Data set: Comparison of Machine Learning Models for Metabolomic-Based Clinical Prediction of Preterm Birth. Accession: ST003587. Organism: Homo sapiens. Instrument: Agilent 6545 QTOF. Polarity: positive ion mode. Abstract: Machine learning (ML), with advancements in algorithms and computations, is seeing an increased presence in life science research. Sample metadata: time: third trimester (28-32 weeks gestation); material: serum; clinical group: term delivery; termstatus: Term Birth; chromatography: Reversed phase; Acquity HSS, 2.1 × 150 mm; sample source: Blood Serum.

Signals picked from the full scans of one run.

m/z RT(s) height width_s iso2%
379.172 559 6.6e2 6 -
266.638 560 4.1e3 4 -
549.341 560 2.7e3 13 -
679.457 560 6.1e2 9 -
710.472 561 1.9e3 11 -
366.229 561 1.3e3 10 -
387.270 561 1.6e3 4 -
704.513 561 8.3e2 11 -
629.395 562 6.1e2 11 -
365.170 562 1.4e3 5 -
546.863 562 1.0e3 13 -
326.196 562 3.5e3 4 -
528.331 562 7.4e2 13 -
194.575 562 6.5e2 3 -
745.354 563 1.0e3 3 -
525.352 563 7.6e2 11 -
341.207 563 6.6e2 9 -
138.980 563 6.3e2 67 -
335.161 563 4.3e3 3 -
511.286 563 1.7e3 4 -
354.227 563 1.3e3 4 -
227.082 563 1.3e3 4 -
453.165 563 1.2e3 5 -
415.210 563 4.0e3 4 -
851.394 563 7.0e2 3 -
363.215 563 6.6e2 7 -
445.198 564 1.2e3 13 -
91.007 564 1.2e3 101 -
527.830 564 1.9e3 12 -
524.851 564 1.3e3 12 -
353.228 564 1.0e3 3 -
329.207 564 3.7e3 10 -
527.328 565 3.5e3 13 -
439.263 565 8.1e2 4 -
505.817 565 2.3e3 13 -
298.200 566 1.8e3 5 -
309.204 566 7.5e2 5 -
439.228 566 3.9e3 4 -
502.837 566 1.6e3 11 -
291.155 566 1.1e3 4 -
660.487 566 1.0e3 11 -
70.991 566 1.7e3 85 -
666.445 567 2.3e3 10 -
391.186 567 3.4e3 3 -
485.145 567 2.0e3 4 -
323.199 567 1.1e3 4 -
500.273 567 8.9e2 4 -
386.231 567 6.8e2 3 -
478.291 568 3.0e3 4 -
204.080 568 1.3e3 3 -
367.207 568 1.4e3 4 -
258.623 568 8.5e2 3 -
513.244 568 2.8e3 4 -
265.108 568 1.2e3 4 -
281.173 568 7.1e2 5 -
325.176 569 1.1e3 10 -
503.339 569 8.4e2 13 -
337.103 570 2.8e3 4 -
480.824 570 1.9e3 12 -
483.804 571 2.9e3 11 -
502.290 571 1.1e3 4 -
472.311 571 8.3e2 14 -
307.166 571 7.9e2 3 -
346.132 571 1.5e3 4 -
332.138 571 6.3e2 4 -
368.114 571 2.3e3 3 -
288.632 571 1.7e3 4 -
370.111 571 1.4e3 4 -
239.127 571 8.4e2 4 -
317.171 572 2.5e3 4 -
627.298 572 1.4e3 3 -
610.307 572 1.3e3 4 -
319.224 572 1.0e3 5 -
348.129 572 9.9e2 3 -
604.290 572 9.6e2 5 -
644.903 572 7.7e2 11 -
289.631 572 7.0e2 5 -
539.312 572 1.5e3 3 -
287.632 572 8.9e2 5 -
311.196 572 8.5e2 5 -
287.129 572 8.4e2 4 -
240.099 572 6.1e2 5 -
279.156 572 3.8e3 4 -
504.304 572 1.9e3 4 -
482.323 573 3.1e3 4 -
616.461 573 1.1e3 11 -
644.401 573 1.0e3 14 -
260.638 573 1.1e3 5 -
619.910 573 6.7e2 12 -
566.320 574 3.9e3 4 -
568.337 574 1.2e3 5 -
124.087 574 9.6e2 76 -
462.292 574 9.1e2 12 -
200.200 574 8.2e2 5 -
291.646 574 2.5e3 4 -
458.811 575 2.0e3 11 -
209.153 575 1.2e3 4 -
622.890 575 9.1e2 13 -
375.212 575 6.3e2 5 -
389.265 575 8.6e2 8 -
899.588 575 8.4e2 13 -
373.197 576 1.0e3 5 -
450.297 576 9.6e2 11 -
287.160 576 6.1e2 4 -
184.985 576 1.0e3 40 -
622.389 577 1.7e3 12 -
600.877 577 1.4e3 10 -
347.160 577 1.1e3 5 -
168.578 577 1.1e3 4 -
597.897 577 8.1e2 12 -
189.091 577 6.6e2 3 -
333.166 578 8.2e2 5 -
531.291 578 7.2e2 5 -
481.276 578 1.1e3 3 -
271.136 578 8.6e2 5 -
548.273 578 1.2e3 4 -
347.180 578 8.0e2 5 -
600.375 579 2.5e3 9 -
513.243 579 1.3e3 3 -
335.218 579 1.3e3 3 -
282.623 579 1.2e3 3 -
313.096 579 9.2e2 4 -
522.255 579 7.8e2 3 -
367.207 579 7.7e2 3 -
252.126 579 6.8e2 3 -
317.171 579 1.2e3 3 -
311.125 579 7.2e2 4 -
436.798 579 2.1e3 8 -
572.435 579 1.1e3 10 -
428.285 579 9.2e2 7 -
575.884 580 1.1e3 14 -
485.309 580 8.8e2 5 -
448.288 580 7.3e2 3 -
140.068 580 3.1e3 4 -
524.273 580 2.1e3 3 -
270.623 580 1.8e3 2 -
293.150 580 3.4e3 2 10
578.362 580 3.0e3 14 -
334.197 580 1.7e3 9 -
493.275 580 6.7e2 2 -
627.297 581 3.3e3 7 -
518.289 581 8.3e2 2 -
303.646 581 1.2e3 5 -
530.288 581 6.2e2 3 -
578.864 581 1.7e3 16 -
855.562 581 1.7e3 11 -
483.246 581 1.1e3 6 -
621.280 581 1.1e3 9 -
844.474 581 8.0e2 5 -
289.631 582 2.7e3 6 -
836.482 582 8.4e2 5 -
287.632 582 2.5e3 7 -
558.292 582 1.9e3 6 -
563.311 582 9.8e2 5 -
832.970 582 8.6e2 4 -
817.450 582 6.1e2 3 -
642.245 582 6.1e2 8 -
651.426 582 6.1e2 4 -
604.290 582 2.7e3 7 -
287.129 582 2.5e3 6 -
546.794 582 1.9e3 4 -
271.657 582 1.5e3 6 -
372.526 582 7.9e2 4 -
548.298 583 3.4e3 4 -
550.301 583 1.9e3 4 -
281.643 583 1.1e3 7 -
294.206 583 1.0e3 6 -
835.979 583 9.7e2 5 -
619.255 583 9.7e2 7 -
807.963 583 1.0e3 3 -
607.400 583 1.0e3 4 -
564.304 583 8.2e2 6 -
547.798 583 8.0e2 4 -
557.785 583 6.8e2 4 -
563.813 583 7.3e2 5 -
811.537 584 3.3e3 9 -
810.977 584 1.5e3 3 -
559.294 584 1.3e3 5 -
290.132 584 8.5e2 6 -
558.792 584 6.8e2 5 -
551.311 584 4.3e3 4 -
813.986 584 2.6e3 4 -
255.192 584 2.0e3 7 -
563.374 584 1.8e3 4 -
200.201 584 1.6e3 4 -
560.296 584 1.1e3 4 60
300.632 584 8.6e2 5 -
825.985 584 6.9e2 5 -
567.369 584 7.9e2 9 -
634.307 584 7.1e2 5 -
514.393 585 6.9e2 4 -
546.344 585 2.5e3 4 -
812.540 585 1.2e3 11 -
519.348 585 2.7e3 4 -
972.575 585 1.5e3 3 -
305.135 585 6.6e2 4 -
628.298 586 9.0e2 8 -
557.352 586 8.3e2 12 -
475.322 586 4.0e3 4 -
414.785 586 1.5e3 15 -
